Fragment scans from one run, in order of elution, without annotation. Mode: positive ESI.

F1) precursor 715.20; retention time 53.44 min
m/e | Abundance
157.122 | 32
162.113 | 33
175.133 | 89
184.073 | 70
193.068 | 31
195.084 | 22
227.200 | 40
233.174 | 38
271.115 | 16
278.284 | 12
279.288 | 14
300.117 | 13
301.124 | 12
307.262 | 13
328.185 | 14
343.172 | 19
357.188 | 100
358.192 | 27
493.187 | 18
494.191 | 17
495.199 | 21
520.301 | 16
551.261 | 11
616.529 | 11
694.616 | 35
695.620 | 27
712.617 | 15
713.620 | 15

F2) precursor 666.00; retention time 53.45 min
m/e | Abundance
151.148 | 7
157.122 | 34
175.133 | 61
176.136 | 7
184.073 | 27
223.064 | 9
225.043 | 9
227.201 | 11
233.175 | 26
264.268 | 7
268.263 | 9
278.285 | 10
280.299 | 5
291.215 | 6
292.299 | 8
293.303 | 6
299.061 | 5
299.257 | 9
307.262 | 7
340.356 | 7
359.028 | 18
360.027 | 5
447.290 | 7
505.334 | 6
523.472 | 100
524.475 | 50
525.478 | 11
621.417 | 5

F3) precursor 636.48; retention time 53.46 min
m/e | Abundance
133.086 | 11
149.023 | 12
157.122 | 44
158.126 | 4
159.138 | 10
173.117 | 6
175.133 | 100
176.136 | 11
184.073 | 9
215.163 | 5
223.063 | 14
225.043 | 9
233.174 | 43
234.179 | 4
251.184 | 5
285.010 | 4
291.214 | 10
307.262 | 4
309.226 | 7
323.266 | 5
340.357 | 30
349.259 | 5
355.070 | 6
367.269 | 7
425.311 | 5
478.327 | 4
522.522 | 5
636.489 | 4

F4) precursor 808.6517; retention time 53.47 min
m/e | Abundance
57.034 | 2
57.071 | 3
59.050 | 11
71.086 | 3
81.070 | 3
83.086 | 2
85.102 | 2
87.045 | 2
89.060 | 3
92.037 | 1
95.086 | 4
97.101 | 1
109.102 | 1
117.091 | 3
227.200 | 100
228.204 | 16
255.232 | 7
256.234 | 1
283.263 | 94
284.266 | 18
285.269 | 1

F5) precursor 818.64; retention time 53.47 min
m/e | Abundance
175.133 | 1
184.074 | 2
223.063 | 3
225.043 | 3
227.200 | 100
228.204 | 17
229.206 | 1
239.094 | 2
268.978 | 1
285.009 | 10
286.009 | 2
287.007 | 1
299.061 | 15
300.062 | 4
301.059 | 1
309.278 | 84
310.282 | 23
311.285 | 3
341.017 | 1
344.975 | 2
355.069 | 11
356.070 | 4
357.067 | 2
359.028 | 14
360.029 | 5
361.025 | 2
415.036 | 1

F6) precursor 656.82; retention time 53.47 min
m/e | Abundance
156.032 | 14
157.122 | 41
159.138 | 9
173.117 | 6
175.133 | 100
176.136 | 13
223.064 | 16
224.064 | 7
225.042 | 8
227.200 | 12
231.159 | 5
233.174 | 49
234.178 | 7
251.184 | 5
278.284 | 35
279.287 | 6
290.283 | 40
291.216 | 13
291.287 | 10
292.299 | 9
307.263 | 13
309.226 | 5
309.278 | 6
355.070 | 10
356.069 | 5
357.068 | 5
367.270 | 9
376.252 | 8

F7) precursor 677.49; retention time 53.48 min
m/e | Abundance
156.032 | 9
157.122 | 13
159.138 | 2
175.133 | 33
184.073 | 7
227.200 | 6
233.174 | 14
255.232 | 5
264.268 | 11
266.284 | 12
278.284 | 100
279.287 | 32
280.294 | 5
282.277 | 2
290.284 | 36
291.287 | 27
292.299 | 53
293.303 | 10
296.294 | 6
307.262 | 4
340.357 | 57
376.251 | 9
455.198 | 13
511.258 | 12
523.473 | 12
535.471 | 5
537.487 | 55
538.491 | 20

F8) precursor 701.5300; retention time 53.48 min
m/e | Abundance
156.032 | 9
157.122 | 23
175.133 | 57
184.073 | 7
223.064 | 12
225.042 | 13
227.200 | 100
228.204 | 18
233.174 | 28
285.009 | 38
286.009 | 11
287.007 | 7
290.284 | 11
291.216 | 8
299.061 | 39
300.061 | 12
307.263 | 52
308.266 | 11
355.069 | 47
356.070 | 16
357.067 | 10
359.028 | 31
360.029 | 10
361.026 | 7
561.487 | 26
562.491 | 9
621.419 | 7
679.458 | 7

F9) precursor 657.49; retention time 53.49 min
m/e | Abundance
156.032 | 17
157.122 | 45
159.138 | 10
173.117 | 6
175.133 | 100
176.136 | 11
184.074 | 6
223.064 | 11
225.042 | 6
227.201 | 13
233.175 | 42
234.178 | 7
251.185 | 7
278.284 | 33
279.287 | 6
290.284 | 38
291.216 | 11
291.288 | 8
292.299 | 11
307.263 | 16
309.227 | 6
309.278 | 6
357.066 | 6
367.269 | 7
376.251 | 9
447.295 | 5
478.328 | 6
621.419 | 5

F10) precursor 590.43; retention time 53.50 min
m/e | Abundance
163.148 | 10
175.133 | 100
176.136 | 11
199.169 | 15
219.211 | 13
227.200 | 21
228.203 | 9
233.174 | 42
237.221 | 9
238.253 | 19
251.185 | 9
255.232 | 23
256.234 | 10
283.262 | 16
284.266 | 15
291.217 | 8
321.168 | 7
328.180 | 7
351.299 | 7
478.329 | 32
479.333 | 7
527.481 | 7
554.530 | 20
555.530 | 7
572.540 | 41
573.542 | 23
574.550 | 11
588.548 | 18

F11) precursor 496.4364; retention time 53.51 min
m/e | Abundance
56.050 | 20
57.034 | 18
57.071 | 11
59.050 | 59
67.055 | 6
69.071 | 7
71.086 | 9
81.071 | 12
83.086 | 8
85.102 | 5
86.061 | 17
87.045 | 14
95.086 | 14
96.996 | 4
97.102 | 8
99.081 | 6
104.071 | 97
109.101 | 10
115.076 | 5
117.091 | 9
121.101 | 5
122.081 | 100
123.117 | 5
158.081 | 9
165.091 | 8
227.200 | 11
478.425 | 39
479.428 | 17

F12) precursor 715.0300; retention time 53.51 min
m/e | Abundance
157.122 | 41
159.138 | 8
162.113 | 17
175.133 | 100
176.136 | 9
184.073 | 38
193.068 | 11
195.084 | 8
223.063 | 10
227.200 | 31
233.174 | 45
234.178 | 7
271.115 | 7
278.283 | 10
279.287 | 7
291.216 | 10
299.062 | 7
307.262 | 11
343.172 | 10
357.188 | 35
358.192 | 12
493.184 | 9
494.194 | 9
495.197 | 8
561.488 | 7
694.616 | 26
695.616 | 10
712.613 | 13

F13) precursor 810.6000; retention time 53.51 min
m/e | Abundance
115.076 | 3
117.091 | 4
130.159 | 1
133.086 | 1
175.133 | 2
184.074 | 2
227.200 | 100
228.204 | 20
229.206 | 2
239.237 | 1
255.231 | 8
256.236 | 1
283.263 | 98
284.266 | 26
285.269 | 3
313.273 | 7
551.500 | 2

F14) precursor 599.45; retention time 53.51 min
m/e | Abundance
133.086 | 8
149.023 | 8
157.122 | 41
158.126 | 4
159.138 | 7
173.117 | 5
175.133 | 88
176.136 | 9
227.200 | 5
233.174 | 36
234.178 | 6
251.185 | 5
255.232 | 5
291.216 | 8
307.263 | 7
309.226 | 6
367.267 | 5
389.250 | 4
403.203 | 8
415.240 | 10
447.291 | 7
471.302 | 100
472.305 | 27
478.328 | 11
505.333 | 5
527.365 | 29
528.368 | 10
563.377 | 5

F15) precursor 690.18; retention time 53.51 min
m/e | Abundance
149.023 | 2
157.122 | 13
159.138 | 3
175.133 | 34
176.136 | 3
184.073 | 10
227.200 | 8
233.174 | 16
255.232 | 5
264.269 | 3
278.284 | 94
279.287 | 14
290.284 | 100
291.217 | 4
291.287 | 16
292.299 | 9
304.299 | 9
307.262 | 5
376.251 | 3
388.251 | 4
505.333 | 2
523.471 | 4
537.488 | 7
547.471 | 4
549.486 | 5
558.524 | 7
559.527 | 3
679.458 | 2

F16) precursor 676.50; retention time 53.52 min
m/e | Abundance
156.032 | 6
157.122 | 14
175.133 | 37
176.136 | 4
184.073 | 2
227.200 | 5
233.174 | 15
255.231 | 4
264.268 | 8
266.284 | 10
278.284 | 100
279.287 | 22
282.279 | 2
290.284 | 65
291.215 | 4
291.287 | 17
292.299 | 32
293.303 | 6
296.294 | 4
304.300 | 3
307.263 | 5
309.227 | 3
340.359 | 4
376.250 | 8
447.293 | 3
523.472 | 7
535.474 | 3
537.487 | 57

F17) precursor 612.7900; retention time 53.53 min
m/e | Abundance
133.086 | 10
149.023 | 5
157.122 | 34
159.138 | 8
175.133 | 87
176.136 | 7
184.073 | 6
199.169 | 90
200.173 | 9
227.200 | 21
233.174 | 36
239.093 | 8
277.216 | 6
285.009 | 17
286.010 | 7
287.006 | 5
291.215 | 6
299.061 | 21
300.063 | 7
307.262 | 28
309.278 | 100
310.282 | 18
311.292 | 6
313.273 | 6
355.070 | 16
356.069 | 8
357.068 | 7
478.328 | 6

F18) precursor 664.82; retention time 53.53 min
m/e | Abundance
151.148 | 4
157.122 | 12
159.138 | 3
173.118 | 1
175.133 | 30
176.137 | 2
184.073 | 12
207.210 | 3
225.220 | 2
227.200 | 5
233.174 | 12
264.268 | 5
268.263 | 9
269.266 | 1
278.284 | 9
279.287 | 1
280.299 | 1
291.215 | 1
292.299 | 10
293.303 | 3
299.257 | 7
307.262 | 1
309.226 | 2
359.028 | 4
523.472 | 100
524.475 | 41
525.477 | 9
563.378 | 2

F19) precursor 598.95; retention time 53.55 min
m/e | Abundance
133.086 | 7
149.023 | 8
157.122 | 39
158.126 | 4
159.138 | 10
173.117 | 5
175.133 | 89
176.136 | 10
184.074 | 4
233.174 | 39
234.178 | 6
251.186 | 6
279.196 | 5
291.216 | 10
307.262 | 7
309.227 | 7
336.289 | 4
349.258 | 4
367.268 | 6
403.202 | 10
415.238 | 11
447.291 | 4
471.302 | 100
472.305 | 17
478.328 | 8
527.365 | 30
528.368 | 5
563.376 | 5

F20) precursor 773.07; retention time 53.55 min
m/e | Abundance
173.117 | 6
175.133 | 100
176.136 | 8
184.073 | 49
195.003 | 6
215.163 | 6
225.043 | 10
227.201 | 8
233.174 | 48
234.178 | 6
251.185 | 5
283.263 | 8
285.010 | 6
291.216 | 10
299.061 | 11
307.263 | 29
308.266 | 5
309.227 | 6
309.278 | 8
323.257 | 5
349.258 | 4
355.068 | 5
359.028 | 5
367.267 | 9
478.328 | 12
597.432 | 5
621.413 | 6
679.458 | 5

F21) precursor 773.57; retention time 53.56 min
m/e | Abundance
173.117 | 6
175.133 | 100
176.136 | 12
184.073 | 46
195.003 | 6
225.043 | 14
227.200 | 9
233.175 | 50
234.178 | 6
239.094 | 6
283.262 | 7
285.008 | 8
291.216 | 10
299.061 | 16
307.263 | 24
308.266 | 6
309.278 | 10
323.258 | 3
355.069 | 10
359.029 | 11
367.267 | 6
425.311 | 3
447.290 | 3
478.328 | 10
505.334 | 6
621.416 | 6
679.458 | 8
737.502 | 6

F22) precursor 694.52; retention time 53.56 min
m/e | Abundance
157.122 | 42
159.138 | 9
162.112 | 18
175.133 | 95
184.073 | 12
227.201 | 13
233.174 | 49
236.149 | 23
264.268 | 20
278.284 | 100
279.287 | 40
290.284 | 33
291.216 | 11
291.287 | 24
292.299 | 63
293.303 | 15
307.263 | 10
309.227 | 10
442.353 | 12
454.353 | 15
455.195 | 9
458.345 | 9
460.364 | 25
472.363 | 41
511.262 | 21
567.325 | 10
616.528 | 19
677.616 | 12

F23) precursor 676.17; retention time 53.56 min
m/e | Abundance
156.032 | 4
157.122 | 13
159.138 | 3
175.133 | 27
176.136 | 2
199.169 | 2
227.200 | 5
233.175 | 15
255.232 | 3
264.268 | 6
266.285 | 6
278.284 | 100
279.287 | 21
280.293 | 2
290.284 | 69
291.216 | 4
291.287 | 18
292.299 | 34
293.303 | 7
296.293 | 4
304.299 | 3
306.315 | 3
307.260 | 3
309.227 | 2
376.251 | 7
523.471 | 4
535.475 | 2
537.488 | 50

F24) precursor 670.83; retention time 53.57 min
m/e | Abundance
144.102 | 8
157.122 | 25
159.138 | 6
175.133 | 69
176.136 | 6
223.063 | 11
225.043 | 9
227.200 | 36
233.174 | 34
236.149 | 58
237.152 | 6
278.284 | 5
285.009 | 8
290.284 | 11
291.216 | 7
299.061 | 11
307.263 | 10
342.299 | 6
355.069 | 6
359.028 | 6
428.337 | 38
429.340 | 10
442.353 | 28
443.355 | 9
446.347 | 100
447.350 | 27
460.363 | 49
461.366 | 16

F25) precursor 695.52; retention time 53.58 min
m/e | Abundance
144.102 | 11
157.122 | 41
159.138 | 9
162.112 | 28
175.133 | 96
233.174 | 45
236.149 | 48
264.269 | 31
278.284 | 100
279.288 | 29
290.283 | 16
291.216 | 10
291.287 | 11
292.299 | 65
293.303 | 16
307.263 | 11
442.352 | 21
454.352 | 20
455.197 | 16
458.347 | 16
460.362 | 45
472.363 | 79
473.368 | 16
474.378 | 10
511.260 | 23
616.529 | 22
677.613 | 11
679.597 | 10

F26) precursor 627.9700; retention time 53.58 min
m/e | Abundance
175.133 | 100
176.136 | 9
199.169 | 48
215.164 | 6
223.063 | 8
225.042 | 8
227.200 | 65
228.204 | 8
233.175 | 53
234.178 | 9
251.185 | 6
285.009 | 19
291.217 | 12
299.062 | 16
300.063 | 5
307.262 | 8
309.225 | 6
309.278 | 75
355.070 | 25
356.070 | 10
357.069 | 6
359.028 | 13
367.269 | 8
447.291 | 5
499.327 | 11
517.329 | 6
527.382 | 6
555.388 | 10

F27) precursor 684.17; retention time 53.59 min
m/e | Abundance
144.102 | 9
149.023 | 8
157.122 | 23
162.113 | 6
175.133 | 53
227.201 | 17
233.175 | 27
236.149 | 53
264.268 | 11
285.010 | 9
290.284 | 7
291.216 | 6
299.061 | 7
307.263 | 10
355.070 | 8
359.029 | 11
428.337 | 8
442.353 | 43
443.356 | 11
446.347 | 23
447.351 | 7
456.367 | 10
458.347 | 13
460.363 | 100
461.366 | 33
474.379 | 23
475.381 | 7
682.556 | 9

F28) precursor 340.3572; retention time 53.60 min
m/e | Abundance
55.055 | 4
57.071 | 15
59.050 | 3
67.055 | 2
69.071 | 12
71.086 | 10
74.061 | 3
81.070 | 6
83.086 | 11
85.102 | 6
87.045 | 3
88.076 | 13
95.086 | 6
97.065 | 3
97.102 | 9
100.076 | 3
101.060 | 4
102.092 | 8
107.086 | 3
109.102 | 4
111.081 | 2
111.117 | 4
114.092 | 2
116.107 | 3
121.101 | 3
135.117 | 3
149.133 | 2
340.357 | 100

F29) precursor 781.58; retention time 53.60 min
m/e | Abundance
175.133 | 99
176.136 | 10
184.073 | 100
185.077 | 7
225.043 | 7
227.200 | 27
233.175 | 47
246.089 | 11
255.232 | 19
283.263 | 8
291.216 | 10
299.062 | 11
307.263 | 25
309.226 | 7
309.279 | 6
313.273 | 6
327.289 | 17
367.268 | 9
447.291 | 6
478.328 | 7
505.337 | 6
509.457 | 14
523.469 | 9
537.486 | 9
565.517 | 8
590.521 | 8
621.417 | 6
679.460 | 6

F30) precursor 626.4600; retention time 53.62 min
m/e | Abundance
133.086 | 9
135.117 | 6
149.023 | 20
157.122 | 45
159.138 | 9
173.117 | 3
175.133 | 100
176.136 | 10
184.073 | 7
223.064 | 8
225.042 | 9
227.200 | 59
233.174 | 47
234.177 | 4
251.185 | 7
285.009 | 17
291.216 | 10
299.061 | 20
307.262 | 7
309.226 | 10
355.069 | 21
356.070 | 7
359.029 | 15
367.269 | 7
447.290 | 6
505.337 | 5
563.375 | 5
621.416 | 6

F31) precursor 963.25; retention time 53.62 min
m/e | Abundance
221.084 | 14
225.043 | 34
226.043 | 5
227.021 | 6
239.095 | 39
240.095 | 7
266.998 | 3
268.978 | 5
281.050 | 12
283.028 | 5
285.009 | 34
286.010 | 6
299.061 | 100
300.061 | 22
301.059 | 7
324.986 | 4
341.017 | 6
342.996 | 7
344.976 | 25
345.976 | 6
346.974 | 3
355.069 | 18
356.071 | 5
359.028 | 76
360.028 | 21
361.026 | 9
415.036 | 7
418.994 | 8

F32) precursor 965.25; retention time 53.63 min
m/e | Abundance
221.084 | 14
225.043 | 37
226.043 | 7
227.022 | 7
239.095 | 41
240.095 | 10
241.092 | 5
268.977 | 5
281.050 | 12
283.028 | 6
285.009 | 37
286.009 | 10
287.007 | 6
299.061 | 100
300.062 | 32
301.059 | 20
341.016 | 7
342.994 | 6
344.975 | 24
345.976 | 9
346.973 | 6
355.070 | 20
356.070 | 7
359.028 | 72
360.028 | 28
361.026 | 18
415.036 | 7
418.994 | 6

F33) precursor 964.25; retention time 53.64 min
m/e | Abundance
221.084 | 15
225.043 | 36
226.043 | 7
227.022 | 6
239.095 | 41
240.095 | 8
268.977 | 5
281.050 | 12
283.028 | 5
285.009 | 34
286.009 | 8
287.007 | 4
299.061 | 100
300.062 | 28
301.059 | 12
324.986 | 4
341.017 | 7
342.995 | 6
344.975 | 24
345.976 | 7
346.974 | 5
355.069 | 19
356.071 | 5
359.028 | 77
360.028 | 26
361.025 | 15
415.036 | 7
418.995 | 7

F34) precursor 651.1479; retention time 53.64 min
m/e | Abundance
137.107 | 4
157.122 | 39
159.138 | 9
161.132 | 4
171.137 | 4
173.117 | 4
175.133 | 100
176.136 | 9
184.073 | 6
223.063 | 12
225.043 | 11
227.201 | 8
233.175 | 41
234.178 | 6
251.186 | 6
255.230 | 4
264.268 | 5
290.283 | 5
291.216 | 10
299.061 | 7
307.263 | 12
309.227 | 4
340.355 | 6
349.257 | 5
355.069 | 5
367.269 | 4
478.326 | 4
537.341 | 7

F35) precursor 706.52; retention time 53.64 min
m/e | Abundance
225.042 | 10
227.200 | 83
233.174 | 100
234.178 | 16
276.269 | 16
278.284 | 87
290.284 | 52
291.217 | 24
292.299 | 35
296.294 | 9
299.061 | 9
304.299 | 49
305.302 | 10
307.262 | 49
309.278 | 75
310.281 | 28
327.201 | 21
340.357 | 17
355.069 | 9
367.269 | 18
472.362 | 9
478.328 | 21
523.471 | 17
536.542 | 51
537.487 | 78
538.490 | 30
602.543 | 10
689.618 | 24

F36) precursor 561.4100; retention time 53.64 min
m/e | Abundance
157.122 | 42
159.138 | 9
163.148 | 8
175.133 | 100
176.136 | 11
177.164 | 8
191.180 | 8
219.211 | 20
227.200 | 11
233.174 | 48
234.178 | 7
237.221 | 8
251.046 | 15
251.185 | 8
255.232 | 10
278.284 | 12
291.216 | 8
303.279 | 15
305.295 | 22
307.269 | 9
309.227 | 7
309.289 | 9
377.186 | 8
413.265 | 9
478.329 | 8
505.333 | 8
517.340 | 8
545.374 | 13

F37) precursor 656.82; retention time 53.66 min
m/e | Abundance
156.033 | 5
157.122 | 47
158.126 | 5
159.138 | 11
173.118 | 6
175.133 | 100
176.136 | 9
223.064 | 14
225.042 | 8
227.200 | 13
233.175 | 50
234.178 | 6
251.185 | 7
278.284 | 30
285.009 | 6
290.284 | 38
291.216 | 9
291.286 | 5
292.299 | 14
307.263 | 10
309.227 | 7
355.069 | 10
356.069 | 6
357.070 | 7
367.268 | 6
376.252 | 4
425.311 | 5
505.333 | 5

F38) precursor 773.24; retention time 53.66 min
m/e | Abundance
173.117 | 8
175.133 | 100
176.136 | 12
184.073 | 56
195.003 | 9
215.163 | 4
219.173 | 4
225.042 | 11
227.200 | 14
233.175 | 51
234.178 | 8
285.009 | 4
291.216 | 10
299.061 | 11
307.263 | 24
309.227 | 4
309.276 | 13
323.260 | 5
349.258 | 4
355.069 | 4
359.027 | 7
367.268 | 7
425.310 | 4
447.292 | 4
478.329 | 7
563.372 | 4
621.421 | 4
770.580 | 4

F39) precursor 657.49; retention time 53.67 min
m/e | Abundance
156.032 | 7
157.122 | 41
159.138 | 10
175.133 | 100
176.136 | 11
223.063 | 7
225.042 | 5
227.200 | 14
233.174 | 40
234.178 | 6
251.185 | 7
264.268 | 5
278.284 | 27
279.287 | 7
290.284 | 36
291.216 | 11
291.287 | 8
292.299 | 17
307.263 | 13
309.226 | 7
355.069 | 5
356.069 | 5
367.268 | 7
389.249 | 5
447.291 | 7
505.333 | 6
563.378 | 5
621.421 | 8

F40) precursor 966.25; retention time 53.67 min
m/e | Abundance
221.084 | 14
225.043 | 41
226.043 | 11
227.021 | 6
227.041 | 6
239.095 | 44
240.095 | 14
241.092 | 9
268.977 | 6
281.050 | 11
285.009 | 36
286.009 | 12
287.007 | 10
299.061 | 100
300.062 | 42
301.059 | 28
324.986 | 6
342.994 | 6
344.975 | 23
345.975 | 9
346.974 | 9
355.069 | 19
356.070 | 10
357.068 | 7
359.028 | 71
360.028 | 37
361.026 | 32
415.036 | 6

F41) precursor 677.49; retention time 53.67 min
m/e | Abundance
151.148 | 5
157.122 | 19
159.138 | 4
175.133 | 45
176.136 | 5
227.200 | 6
233.174 | 19
255.231 | 5
264.268 | 11
266.283 | 8
268.262 | 5
278.284 | 83
279.287 | 23
280.295 | 4
282.278 | 5
283.263 | 27
290.284 | 29
291.288 | 14
292.299 | 60
293.303 | 12
296.294 | 5
306.314 | 4
307.263 | 5
313.273 | 4
376.251 | 5
523.471 | 5
537.487 | 100
538.491 | 36

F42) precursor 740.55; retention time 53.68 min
m/e | Abundance
157.122 | 4
167.055 | 11
175.133 | 13
184.073 | 100
225.043 | 9
233.174 | 5
239.095 | 10
239.236 | 2
281.050 | 3
283.030 | 3
285.009 | 7
299.061 | 53
300.062 | 10
307.263 | 3
313.273 | 6
342.996 | 2
344.976 | 14
345.976 | 3
355.069 | 3
359.028 | 24
360.028 | 6
415.036 | 4
537.489 | 3
549.485 | 2
551.503 | 37
552.506 | 15
553.510 | 3
566.520 | 3

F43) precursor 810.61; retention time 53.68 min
m/e | Abundance
175.133 | 12
184.073 | 6
191.001 | 4
199.169 | 1
221.226 | 1
225.043 | 1
227.200 | 40
228.204 | 7
233.174 | 6
239.237 | 12
255.232 | 13
256.235 | 3
257.247 | 5
283.263 | 43
284.266 | 11
285.270 | 1
291.214 | 1
299.060 | 1
307.262 | 3
311.294 | 2
313.273 | 100
327.289 | 2
367.268 | 1
537.485 | 2
538.488 | 1
539.289 | 2
550.557 | 5
551.501 | 33

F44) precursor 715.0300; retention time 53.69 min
m/e | Abundance
157.122 | 42
159.138 | 7
162.113 | 17
175.133 | 100
176.136 | 10
184.073 | 36
223.064 | 9
225.043 | 7
227.200 | 29
233.175 | 53
234.178 | 6
251.184 | 7
278.283 | 9
279.287 | 9
291.216 | 10
299.062 | 7
307.263 | 16
309.226 | 7
367.268 | 8
505.334 | 5
561.488 | 8
616.528 | 9
617.529 | 6
618.541 | 7
679.458 | 6
694.616 | 23
695.620 | 10
712.611 | 19

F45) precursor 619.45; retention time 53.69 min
m/e | Abundance
133.086 | 14
135.117 | 6
149.023 | 7
157.122 | 45
158.126 | 5
159.138 | 10
175.133 | 100
176.137 | 10
184.073 | 19
227.200 | 15
233.174 | 38
234.177 | 5
251.185 | 7
291.216 | 5
307.262 | 6
309.227 | 7
353.316 | 8
363.299 | 7
367.269 | 7
397.156 | 11
447.292 | 6
453.217 | 29
464.313 | 6
505.332 | 6
509.280 | 10
563.375 | 7
572.535 | 5
574.553 | 7

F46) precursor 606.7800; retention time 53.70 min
m/e | Abundance
133.086 | 50
135.117 | 11
149.132 | 7
153.127 | 4
157.122 | 51
159.138 | 7
175.133 | 100
176.136 | 10
177.112 | 10
184.073 | 17
199.169 | 50
200.172 | 13
219.211 | 8
225.043 | 12
227.201 | 27
228.203 | 6
233.175 | 40
238.252 | 9
239.095 | 8
239.148 | 27
251.184 | 7
255.232 | 26
256.235 | 7
283.263 | 67
284.267 | 19
299.062 | 7
309.226 | 7
367.268 | 12

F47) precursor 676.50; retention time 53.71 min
m/e | Abundance
157.122 | 18
159.138 | 4
175.133 | 45
176.136 | 5
184.073 | 4
227.201 | 3
233.174 | 22
234.177 | 4
264.268 | 11
266.284 | 6
268.263 | 4
278.284 | 100
279.288 | 20
282.279 | 4
283.263 | 36
290.284 | 53
291.287 | 16
292.299 | 52
293.303 | 11
296.294 | 5
307.262 | 5
313.273 | 3
376.252 | 6
505.335 | 4
523.471 | 5
535.476 | 3
537.487 | 80
621.419 | 3

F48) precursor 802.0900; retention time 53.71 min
m/e | Abundance
167.034 | 4
167.055 | 8
169.025 | 4
175.133 | 52
184.073 | 100
185.076 | 4
223.063 | 12
225.042 | 18
227.200 | 8
233.174 | 24
239.095 | 8
285.009 | 9
299.061 | 20
307.262 | 25
308.264 | 4
309.278 | 9
313.273 | 4
323.257 | 4
355.069 | 8
359.028 | 12
413.267 | 17
464.315 | 4
478.329 | 4
549.487 | 8
578.493 | 10
579.496 | 35
580.497 | 12
799.680 | 30

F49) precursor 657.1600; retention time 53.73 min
m/e | Abundance
157.122 | 44
158.126 | 5
159.138 | 10
173.117 | 5
175.133 | 100
176.136 | 10
223.063 | 9
225.042 | 5
227.200 | 13
233.174 | 47
234.178 | 6
251.185 | 5
264.268 | 5
278.284 | 21
279.287 | 5
290.284 | 28
291.216 | 11
291.287 | 7
292.299 | 16
307.263 | 11
309.228 | 6
355.068 | 5
356.070 | 5
357.067 | 5
367.268 | 7
505.335 | 6
563.375 | 7
621.418 | 6

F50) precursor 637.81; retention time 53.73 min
m/e | Abundance
133.086 | 8
149.023 | 15
157.122 | 42
159.138 | 10
173.118 | 7
175.133 | 100
176.136 | 10
193.068 | 7
223.063 | 14
225.043 | 10
233.174 | 37
251.185 | 7
291.216 | 11
307.263 | 8
309.228 | 8
340.357 | 15
355.069 | 8
367.270 | 8
389.250 | 9
425.311 | 6
447.109 | 8
447.293 | 11
453.219 | 15
454.223 | 6
505.330 | 9
509.281 | 10
563.373 | 8
621.417 | 8

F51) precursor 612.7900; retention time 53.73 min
m/e | Abundance
133.086 | 13
157.122 | 44
159.138 | 10
167.055 | 8
175.133 | 100
176.136 | 12
199.169 | 36
223.063 | 14
225.043 | 15
227.200 | 29
233.174 | 44
239.094 | 12
268.977 | 9
283.261 | 9
285.009 | 56
286.010 | 13
287.006 | 12
291.216 | 9
299.061 | 32
300.062 | 8
307.263 | 13
309.278 | 41
310.281 | 8
311.292 | 11
355.069 | 42
356.070 | 22
357.067 | 14
359.028 | 12

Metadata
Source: Theonella swinhoei
Mass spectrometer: Q Exactive
Preparation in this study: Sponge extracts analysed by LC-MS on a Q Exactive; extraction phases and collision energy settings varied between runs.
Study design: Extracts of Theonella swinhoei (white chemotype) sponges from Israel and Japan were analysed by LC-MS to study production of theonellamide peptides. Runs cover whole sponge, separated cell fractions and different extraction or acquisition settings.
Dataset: Theonella swinhoei (white chemotype)
